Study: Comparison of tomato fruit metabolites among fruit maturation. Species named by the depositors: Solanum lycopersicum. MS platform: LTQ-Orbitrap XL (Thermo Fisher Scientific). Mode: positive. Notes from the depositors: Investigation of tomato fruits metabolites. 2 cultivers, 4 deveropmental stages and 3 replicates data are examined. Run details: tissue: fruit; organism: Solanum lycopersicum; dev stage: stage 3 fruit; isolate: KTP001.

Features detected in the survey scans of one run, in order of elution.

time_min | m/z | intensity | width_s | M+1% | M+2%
30.97 | 195.123 | 3.6e4 | 16 | - | -
31.03 | 327.088 | 5.5e4 | 18 | - | -
31.09 | 645.292 | 2.8e5 | 13 | 32 | 6
31.13 | 578.268 | 3.9e4 | 15 | - | -
31.13 | 130.526 | 3.3e4 | 7 | - | -
31.16 | 199.307 | 6.4e4 | 7 | - | -
31.22 | 327.114 | 4.1e4 | 18 | - | -
31.25 | 199.299 | 6.6e4 | 11 | - | -
31.25 | 578.156 | 4.5e4 | 20 | - | -
31.34 | 199.304 | 9.7e4 | 49 | - | -
31.34 | 327.091 | 4.5e4 | 13 | - | -
31.34 | 206.081 | 4.1e4 | 13 | - | -
31.34 | 578.138 | 3.7e4 | 36 | - | -
31.37 | 807.345 | 4.1e4 | 11 | - | -
31.40 | 1092.736 | 1.7e5 | 9 | - | -
31.40 | 474.158 | 1.0e5 | 12 | 35 | -
31.40 | 818.413 | 8.0e4 | 14 | 56 | -
31.40 | 353.138 | 5.8e4 | 11 | - | -
31.40 | 190.058 | 5.2e4 | 38 | - | -
31.40 | 190.051 | 5.0e4 | 78 | - | -
31.40 | 577.940 | 4.5e4 | 11 | 72 | -
31.40 | 472.246 | 3.5e4 | 93 | - | -
31.43 | 194.081 | 2.9e5 | 495 | - | -
31.43 | 578.007 | 4.5e4 | 18 | - | -
31.43 | 578.103 | 4.2e4 | 27 | - | -
31.43 | 190.066 | 3.8e4 | 117 | - | -
31.43 | 190.044 | 3.8e4 | 65 | - | -
31.43 | 235.170 | 3.7e4 | 34 | - | -
31.43 | 198.502 | 3.6e4 | 54 | - | -
31.43 | 190.066 | 3.6e4 | 53 | - | -
31.46 | 102.055 | 2.6e5 | 248 | - | -
31.46 | 311.995 | 2.5e5 | 316 | - | -
31.46 | 327.097 | 9.2e4 | 16 | - | -
31.46 | 625.276 | 6.8e4 | 49 | - | -
31.46 | 578.253 | 5.2e4 | 40 | - | -
31.46 | 1101.696 | 5.2e4 | 58 | 89 | -
31.46 | 578.214 | 4.7e4 | 20 | - | -
31.46 | 578.238 | 4.4e4 | 41 | - | -
31.46 | 578.164 | 4.1e4 | 9 | - | -
31.46 | 641.271 | 4.1e4 | 47 | - | -
31.46 | 190.046 | 3.6e4 | 38 | - | -
31.46 | 198.506 | 3.5e4 | 16 | - | -
31.46 | 107.070 | 3.5e4 | 67 | - | -
31.46 | 190.046 | 3.4e4 | 112 | - | -
31.46 | 1119.726 | 3.4e4 | 71 | - | -
31.46 | 578.116 | 3.4e4 | 32 | - | -
31.46 | 190.053 | 3.3e4 | 72 | - | -
31.46 | 190.073 | 3.3e4 | 101 | - | -
31.46 | 190.063 | 3.3e4 | 196 | - | -
31.48 | 158.003 | 3.0e5 | 666 | - | -
31.48 | 199.302 | 9.6e4 | 18 | - | -
31.48 | 199.301 | 6.1e4 | 9 | - | -
31.48 | 578.016 | 4.5e4 | 16 | - | -
31.48 | 207.159 | 4.4e4 | 11 | - | -
31.48 | 577.998 | 4.3e4 | 20 | - | -
31.48 | 680.036 | 3.3e4 | 85 | - | -
31.51 | 578.298 | 3.9e4 | 61 | - | -
31.54 | 235.184 | 6.9e4 | 31 | - | -
31.54 | 577.981 | 4.3e4 | 23 | - | -
31.54 | 327.104 | 3.9e4 | 14 | - | -
31.54 | 307.991 | 3.7e4 | 11 | - | -
31.54 | 578.032 | 3.6e4 | 12 | - | -
31.54 | 376.046 | 3.4e4 | 22 | - | -
31.57 | 578.067 | 5.2e4 | 7 | - | -
31.60 | 327.089 | 6.4e4 | 18 | - | -
31.63 | 578.181 | 3.4e4 | 23 | - | -
31.66 | 578.265 | 3.8e4 | 26 | 35 | -
31.69 | 327.098 | 6.2e4 | 11 | - | -
31.69 | 312.998 | 3.6e4 | 24 | - | -
31.72 | 578.354 | 4.3e4 | 9 | - | -
31.72 | 578.325 | 4.2e4 | 16 | - | -
31.85 | 578.078 | 3.3e4 | 18 | - | -
31.88 | 122.964 | 3.4e4 | 45 | - | -
31.97 | 199.300 | 7.6e4 | 7 | - | -
31.97 | 578.442 | 3.4e4 | 9 | - | -
32.06 | 334.186 | 3.3e4 | 116 | - | -
32.12 | 327.133 | 6.9e4 | 7 | - | -
32.15 | 199.303 | 6.4e4 | 13 | - | -
32.18 | 327.124 | 4.6e4 | 18 | - | -
32.18 | 578.290 | 4.1e4 | 22 | - | -
32.21 | 578.079 | 4.5e4 | 11 | - | -
32.24 | 578.058 | 3.4e4 | 18 | - | -
32.27 | 235.185 | 6.0e4 | 25 | - | -
32.27 | 577.992 | 3.8e4 | 14 | - | -
32.27 | 577.902 | 3.5e4 | 16 | - | -
32.36 | 578.021 | 3.7e4 | 13 | - | -
32.39 | 125.986 | 8.5e4 | 1134 | - | -
32.39 | 578.193 | 3.9e4 | 35 | - | -
32.45 | 235.175 | 4.5e4 | 25 | - | -
32.45 | 327.121 | 3.4e4 | 9 | - | -
32.48 | 199.301 | 6.4e4 | 13 | - | -
32.55 | 327.106 | 5.4e4 | 7 | - | -
32.55 | 577.888 | 3.3e4 | 33 | - | -
32.64 | 235.175 | 5.4e4 | 9 | - | -
32.67 | 110.060 | 7.4e4 | 27 | - | -
32.67 | 327.104 | 6.0e4 | 13 | - | -
32.67 | 346.222 | 5.8e4 | 290 | - | -
32.70 | 174.128 | 3.4e4 | 16 | - | -
32.79 | 193.159 | 3.7e4 | 27 | - | -
32.85 | 211.169 | 4.3e4 | 39 | - | -
32.88 | 327.097 | 4.4e4 | 14 | - | -
32.93 | 577.946 | 3.3e4 | 12 | - | -
32.96 | 273.254 | 1.1e5 | 28 | 12 | -
32.96 | 235.176 | 4.2e4 | 28 | - | -
32.99 | 327.111 | 5.0e4 | 14 | - | -
32.99 | 175.148 | 3.9e4 | 38 | - | -
33.14 | 327.105 | 4.5e4 | 14 | - | -
33.20 | 327.098 | 5.3e4 | 18 | - | -
33.23 | 327.089 | 5.8e4 | 16 | - | -
33.23 | 577.983 | 3.6e4 | 11 | - | -
33.26 | 578.152 | 4.9e4 | 7 | - | -
33.26 | 578.134 | 3.7e4 | 13 | - | -
33.26 | 625.254 | 3.5e4 | 13 | - | -
33.29 | 578.092 | 3.4e4 | 13 | - | -
33.39 | 577.904 | 3.3e4 | 16 | - | -
33.48 | 235.176 | 5.1e4 | 26 | - | -
33.51 | 577.976 | 3.7e4 | 40 | - | -
33.51 | 577.884 | 3.6e4 | 18 | - | -
33.54 | 199.291 | 6.1e4 | 24 | - | -
33.72 | 199.295 | 7.1e4 | 47 | - | -
33.72 | 327.110 | 6.3e4 | 24 | - | -
33.78 | 327.114 | 5.3e4 | 18 | - | -
33.78 | 352.233 | 3.5e4 | 121 | - | -
33.84 | 235.176 | 6.8e4 | 16 | - | -
33.84 | 235.186 | 5.9e4 | 24 | - | -
33.90 | 578.028 | 4.0e4 | 11 | - | -
34.05 | 327.116 | 3.8e4 | 11 | - | -
34.08 | 578.156 | 3.3e4 | 29 | - | -
34.11 | 199.292 | 6.2e4 | 7 | - | -
34.20 | 327.123 | 5.5e4 | 11 | - | -
34.30 | 235.184 | 7.8e4 | 25 | - | -
34.30 | 199.292 | 5.8e4 | 9 | - | -
34.46 | 578.082 | 3.2e4 | 16 | - | -
34.49 | 578.437 | 3.4e4 | 24 | - | -
34.52 | 199.290 | 6.4e4 | 63 | - | -
34.52 | 578.319 | 3.7e4 | 8 | - | -
34.52 | 190.056 | 3.6e4 | 331 | - | -
34.52 | 190.066 | 3.4e4 | 125 | - | -
34.54 | 199.285 | 6.2e4 | 15 | - | -
34.54 | 235.175 | 4.6e4 | 22 | - | -
34.54 | 190.051 | 3.9e4 | 80 | - | -
34.54 | 253.091 | 3.8e4 | 10 | - | -
34.54 | 309.988 | 3.8e4 | 13 | - | -
34.54 | 174.128 | 3.7e4 | 90 | - | -
34.54 | 578.113 | 3.4e4 | 23 | - | -
34.54 | 190.057 | 3.4e4 | 87 | - | -
34.54 | 190.068 | 3.4e4 | 78 | - | -
34.60 | 578.286 | 3.6e4 | 10 | - | -
34.63 | 199.288 | 7.0e4 | 30 | - | -
34.63 | 578.093 | 3.5e4 | 35 | - | -
34.63 | 578.124 | 3.3e4 | 8 | - | -
34.65 | 578.303 | 3.2e4 | 14 | - | -
34.68 | 113.132 | 6.3e4 | 257 | - | -
34.77 | 155.107 | 6.2e4 | 132 | - | -
34.80 | 327.095 | 6.1e4 | 20 | - | -
34.83 | 578.060 | 4.1e4 | 9 | - | -
34.83 | 578.197 | 3.6e4 | 22 | - | -
34.86 | 327.078 | 5.6e4 | 25 | - | -
34.95 | 199.290 | 6.3e4 | 17 | - | -
34.95 | 301.285 | 4.0e4 | 11 | - | -
34.95 | 578.072 | 3.7e4 | 18 | - | -
34.98 | 327.083 | 5.8e4 | 20 | - | -
35.05 | 235.176 | 7.7e4 | 24 | - | -
35.05 | 578.130 | 3.4e4 | 27 | - | -
35.05 | 578.030 | 3.4e4 | 22 | - | -
35.08 | 577.997 | 3.6e4 | 9 | - | -
35.20 | 235.184 | 6.7e4 | 50 | - | -
35.23 | 327.093 | 5.6e4 | 15 | - | -
35.35 | 578.406 | 3.4e4 | 9 | - | -
35.38 | 578.364 | 3.4e4 | 7 | - | -
35.41 | 327.104 | 5.2e4 | 19 | - | -
35.47 | 199.287 | 6.1e4 | 9 | - | -
35.53 | 327.096 | 5.7e4 | 17 | - | -
35.53 | 369.170 | 3.3e4 | 17 | - | -
35.59 | 281.102 | 4.1e4 | 14 | - | -
35.59 | 409.162 | 3.7e4 | 17 | - | -
35.61 | 762.211 | 1.1e5 | 17 | 46 | 80
35.61 | 105.070 | 1.0e5 | 16 | - | -
35.61 | 199.285 | 7.2e4 | 32 | - | -
35.61 | 474.249 | 5.4e4 | 17 | 34 | -
35.61 | 267.123 | 3.6e4 | 19 | - | -
35.61 | 578.243 | 3.4e4 | 25 | - | -
35.61 | 190.074 | 3.4e4 | 114 | - | -
35.64 | 327.099 | 4.6e4 | 16 | - | -
35.64 | 418.222 | 4.6e4 | 14 | - | -
35.73 | 235.176 | 5.2e4 | 9 | - | -
35.73 | 327.087 | 5.0e4 | 11 | - | -
35.73 | 578.117 | 3.8e4 | 27 | - | -
35.73 | 578.170 | 3.4e4 | 21 | - | -
35.76 | 145.050 | 2.2e5 | 119 | - | -
35.76 | 578.328 | 4.1e4 | 9 | - | -
35.79 | 578.220 | 4.3e4 | 13 | - | -
35.88 | 102.055 | 2.9e5 | 187 | - | -
35.88 | 578.077 | 3.3e4 | 18 | - | -
35.88 | 199.278 | 3.2e4 | 40 | - | -
35.94 | 577.987 | 3.3e4 | 20 | - | -
35.97 | 673.384 | 3.4e4 | 18 | - | -
36.07 | 171.149 | 3.0e5 | 9 | - | -
36.16 | 583.255 | 4.1e4 | 15 | - | -
36.19 | 235.176 | 5.7e4 | 29 | - | -
36.19 | 255.195 | 3.6e4 | 37 | - | -
36.22 | 327.102 | 5.2e4 | 18 | - | -
36.22 | 235.186 | 4.2e4 | 18 | - | -
36.25 | 194.081 | 2.6e5 | 216 | - | -
36.25 | 199.281 | 5.8e4 | 40 | - | -
36.25 | 387.180 | 4.1e4 | 13 | 36 | -
36.25 | 577.847 | 3.5e4 | 18 | - | -
36.43 | 235.184 | 8.2e4 | 9 | - | -
36.46 | 288.253 | 4.1e4 | 16 | - | -
36.46 | 209.117 | 3.3e4 | 16 | - | -
36.49 | 578.014 | 3.2e4 | 24 | 85 | -
36.61 | 578.210 | 3.4e4 | 27 | - | -
36.67 | 578.269 | 4.7e4 | 22 | - | -
36.77 | 578.355 | 3.3e4 | 20 | - | -
36.86 | 811.418 | 6.2e4 | 35 | - | -
36.86 | 199.284 | 5.6e4 | 18 | - | -
36.86 | 390.249 | 3.7e4 | 91 | - | -
36.89 | 327.122 | 6.2e4 | 28 | - | -
36.89 | 578.283 | 3.9e4 | 11 | - | -
36.92 | 578.334 | 4.0e4 | 13 | - | -
37.01 | 327.116 | 4.8e4 | 16 | - | -
37.01 | 235.175 | 3.9e4 | 59 | - | -
37.01 | 578.107 | 3.3e4 | 11 | - | -
37.07 | 578.207 | 3.2e4 | 26 | - | -
37.10 | 578.239 | 4.4e4 | 17 | - | -
37.26 | 583.255 | 4.2e4 | 18 | - | -
37.29 | 578.162 | 4.4e4 | 15 | - | -
37.32 | 235.184 | 1.1e5 | 18 | - | -
37.32 | 378.044 | 3.3e4 | 71 | - | -
37.47 | 577.958 | 3.5e4 | 7 | - | -
37.50 | 199.282 | 4.3e4 | 9 | - | -
37.56 | 199.281 | 6.5e4 | 77 | - | -
37.56 | 327.110 | 5.3e4 | 9 | - | -
37.56 | 404.264 | 4.1e4 | 66 | - | -
37.65 | 199.270 | 3.3e4 | 15 | - | -
37.71 | 199.276 | 6.1e4 | 14 | - | -
37.74 | 578.122 | 3.5e4 | 31 | - | -
37.77 | 327.106 | 4.9e4 | 13 | - | -
37.77 | 578.155 | 3.4e4 | 51 | - | -
37.80 | 199.273 | 6.2e4 | 18 | - | -
37.90 | 235.176 | 4.7e4 | 27 | - | -
37.90 | 578.172 | 3.4e4 | 18 | - | -
37.93 | 327.118 | 4.9e4 | 7 | - | -
38.02 | 327.141 | 3.4e4 | 9 | - | -
38.05 | 578.399 | 3.4e4 | 15 | - | -
38.05 | 578.321 | 3.2e4 | 22 | - | -
38.08 | 194.081 | 2.6e5 | 117 | - | -
38.08 | 327.123 | 7.2e4 | 13 | - | -
38.08 | 199.277 | 7.0e4 | 9 | - | -
38.08 | 190.044 | 3.4e4 | 331 | - | -
38.08 | 190.061 | 3.3e4 | 250 | - | -
38.08 | 190.066 | 3.2e4 | 232 | - | -
38.11 | 578.297 | 3.6e4 | 18 | - | -
38.14 | 327.132 | 5.8e4 | 9 | - | -
38.14 | 235.176 | 5.5e4 | 13 | - | -
38.14 | 578.063 | 3.5e4 | 26 | - | -
38.14 | 144.066 | 3.3e4 | 26 | - | -
38.14 | 190.060 | 3.2e4 | 284 | - | -
38.17 | 578.267 | 3.3e4 | 18 | - | -
38.20 | 578.338 | 3.3e4 | 15 | - | -
38.26 | 578.362 | 3.3e4 | 11 | - | -
38.32 | 323.306 | 4.6e4 | 15 | - | -
38.32 | 327.104 | 4.1e4 | 15 | - | -
38.38 | 577.882 | 3.7e4 | 11 | - | -
38.50 | 327.117 | 5.0e4 | 36 | - | -
38.50 | 130.526 | 3.7e4 | 9 | - | -
38.53 | 327.124 | 4.9e4 | 9 | - | -
38.56 | 578.139 | 3.5e4 | 14 | - | -
38.65 | 199.272 | 5.7e4 | 13 | - | -
38.71 | 327.128 | 4.1e4 | 11 | - | -
38.77 | 578.144 | 3.6e4 | 38 | - | -
38.80 | 199.269 | 6.8e4 | 38 | - | -
38.80 | 327.112 | 5.2e4 | 5 | - | -
38.80 | 235.170 | 3.3e4 | 18 | - | -
38.83 | 578.128 | 3.4e4 | 11 | - | -
38.86 | 137.096 | 5.4e4 | 52 | - | -
38.89 | 578.006 | 4.1e4 | 13 | - | -
38.98 | 235.175 | 5.2e4 | 36 | - | -
39.01 | 327.113 | 5.5e4 | 15 | - | -
39.01 | 578.313 | 3.3e4 | 16 | - | -
39.04 | 578.154 | 3.3e4 | 16 | - | -
39.07 | 327.128 | 5.1e4 | 9 | - | -
39.07 | 199.271 | 4.9e4 | 11 | - | -
39.14 | 126.055 | 1.2e5 | 270 | - | -
39.20 | 235.184 | 9.0e4 | 42 | - | -
39.20 | 376.046 | 3.6e4 | 18 | - | -
39.32 | 327.103 | 4.3e4 | 13 | - | -
39.44 | 199.262 | 3.2e4 | 27 | - | -
39.50 | 327.116 | 4.5e4 | 18 | - | -
39.50 | 577.934 | 3.9e4 | 7 | - | -
39.56 | 145.050 | 2.2e5 | 232 | 9 | -
39.56 | 327.104 | 5.3e4 | 20 | - | -
39.56 | 227.201 | 5.0e4 | 38 | - | -
39.56 | 578.117 | 3.5e4 | 15 | - | -
39.62 | 127.039 | 1.8e5 | 279 | - | -
39.62 | 132.102 | 7.6e4 | 650 | - | -
39.65 | 578.223 | 3.4e4 | 9 | - | -
39.65 | 578.186 | 3.4e4 | 46 | - | -
39.68 | 578.270 | 3.4e4 | 11 | - | -
39.71 | 199.267 | 6.8e4 | 27 | - | -
39.71 | 364.233 | 4.3e4 | 104 | - | -
39.71 | 195.085 | 4.1e4 | 13 | - | -
39.71 | 578.140 | 3.5e4 | 13 | - | -
39.87 | 578.098 | 3.5e4 | 33 | - | -
39.90 | 213.149 | 8.1e4 | 25 | - | -
39.90 | 327.091 | 5.5e4 | 11 | - | -
39.96 | 199.265 | 7.5e4 | 13 | - | -
39.96 | 181.122 | 6.8e4 | 33 | - | -
40.08 | 578.000 | 4.2e4 | 7 | - | -
40.20 | 578.066 | 3.2e4 | 60 | - | -
40.23 | 578.078 | 3.9e4 | 23 | - | -
40.32 | 415.211 | 1.8e5 | 17 | 32 | -
40.32 | 432.238 | 9.9e4 | 15 | 19 | -
40.32 | 327.105 | 4.5e4 | 9 | - | -
40.37 | 460.269 | 2.1e5 | 15 | 30 | -
40.46 | 327.117 | 7.3e4 | 5 | - | -
40.46 | 578.169 | 4.9e4 | 10 | - | -
40.46 | 578.063 | 4.5e4 | 14 | - | -
40.46 | 578.185 | 3.7e4 | 21 | - | -
40.46 | 190.077 | 3.3e4 | 114 | - | -
40.48 | 190.054 | 3.4e4 | 62 | - | -
40.48 | 190.050 | 3.4e4 | 220 | - | -
40.57 | 199.266 | 8.2e4 | 27 | - | -
40.57 | 578.041 | 4.9e4 | 12 | - | -
40.57 | 201.008 | 4.4e4 | 144 | - | -
40.57 | 577.949 | 4.1e4 | 7 | - | -
40.57 | 578.024 | 3.9e4 | 9 | - | -
40.57 | 578.000 | 3.5e4 | 14 | - | -
40.60 | 235.177 | 8.8e4 | 19 | - | -
40.60 | 327.122 | 5.5e4 | 16 | - | -
40.60 | 268.227 | 5.4e4 | 24 | - | -
40.69 | 235.185 | 7.7e4 | 51 | - | -
40.69 | 106.086 | 4.3e4 | 16 | - | -
40.78 | 327.096 | 5.2e4 | 21 | - | -
40.78 | 578.490 | 3.8e4 | 11 | - | -
40.84 | 199.269 | 5.8e4 | 12 | - | -
40.90 | 578.300 | 4.2e4 | 40 | - | -
40.93 | 199.267 | 6.7e4 | 43 | - | -
40.96 | 327.087 | 4.0e4 | 9 | - | -
40.99 | 578.212 | 3.9e4 | 16 | - | -
41.02 | 155.107 | 6.9e4 | 1203 | - | -
41.02 | 578.168 | 3.8e4 | 16 | - | -
41.11 | 199.265 | 5.1e4 | 16 | - | -
41.20 | 145.050 | 2.0e5 | 118 | - | -
41.20 | 127.039 | 1.8e5 | 47 | - | -
41.29 | 327.099 | 5.8e4 | 20 | - | -
41.32 | 199.269 | 6.7e4 | 15 | - | -
41.32 | 215.128 | 4.5e4 | 149 | - | -
41.32 | 578.509 | 3.6e4 | 16 | - | -
41.38 | 235.175 | 4.7e4 | 24 | - | -
41.44 | 132.004 | 7.8e4 | 1302 | - | -
41.47 | 235.185 | 8.8e4 | 27 | - | -
41.47 | 199.271 | 6.5e4 | 11 | - | -
41.47 | 102.093 | 4.0e4 | 5 | - | -
41.47 | 578.441 | 3.4e4 | 13 | - | -
41.47 | 406.243 | 3.4e4 | 33 | - | -
41.56 | 285.170 | 3.3e4 | 38 | - | -
41.65 | 327.090 | 5.6e4 | 29 | - | -
41.65 | 578.451 | 3.4e4 | 13 | - | -
41.69 | 476.277 | 4.1e4 | 13 | - | -
41.72 | 199.270 | 6.2e4 | 16 | - | -
41.72 | 578.431 | 3.4e4 | 20 | - | -
41.75 | 327.084 | 5.6e4 | 13 | - | -
41.81 | 235.176 | 4.8e4 | 82 | - | -
41.84 | 235.174 | 3.6e4 | 13 | - | -
41.90 | 578.283 | 3.5e4 | 9 | - | -
41.93 | 578.257 | 3.4e4 | 15 | - | -
41.93 | 235.189 | 3.4e4 | 67 | - | -
41.93 | 578.294 | 3.2e4 | 20 | - | -
41.96 | 578.316 | 3.8e4 | 20 | - | -
41.96 | 578.190 | 3.5e4 | 13 | - | -
41.96 | 190.061 | 3.3e4 | 131 | - | -
42.02 | 327.107 | 5.2e4 | 29 | - | -
42.02 | 378.045 | 3.3e4 | 15 | - | -
42.05 | 327.112 | 5.0e4 | 20 | - | -
42.11 | 327.100 | 3.7e4 | 42 | - | -
42.14 | 101.060 | 4.6e4 | 142 | - | -
42.26 | 199.269 | 6.4e4 | 22 | - | -
42.26 | 578.117 | 3.4e4 | 25 | - | -
42.32 | 327.096 | 4.8e4 | 11 | - | -
42.32 | 578.095 | 3.6e4 | 15 | - | -
42.35 | 235.176 | 5.8e4 | 40 | - | -
42.39 | 158.003 | 2.7e5 | 329 | - | -
42.42 | 199.271 | 6.1e4 | 15 | - | -
42.42 | 327.087 | 5.2e4 | 22 | - | -
42.48 | 578.205 | 3.8e4 | 9 | - | -
42.54 | 194.081 | 2.7e5 | 1818 | - | -
42.54 | 327.106 | 6.1e4 | 7 | - | -
42.54 | 578.195 | 3.4e4 | 22 | - | -
42.60 | 616.177 | 1.4e5 | 33 | 34 | -
42.60 | 327.100 | 6.2e4 | 18 | - | -
42.63 | 518.324 | 6.8e4 | 13 | 21 | -
42.63 | 578.268 | 3.4e4 | 18 | - | -
42.66 | 578.168 | 3.3e4 | 40 | - | -
42.69 | 102.055 | 2.6e5 | 593 | - | -
42.69 | 235.176 | 4.7e4 | 16 | - | -
42.69 | 223.064 | 3.2e4 | 18 | - | -
42.72 | 110.020 | 3.3e4 | 35 | - | -
42.78 | 278.248 | 3.4e4 | 18 | - | -
42.84 | 199.274 | 7.6e4 | 29 | - | -
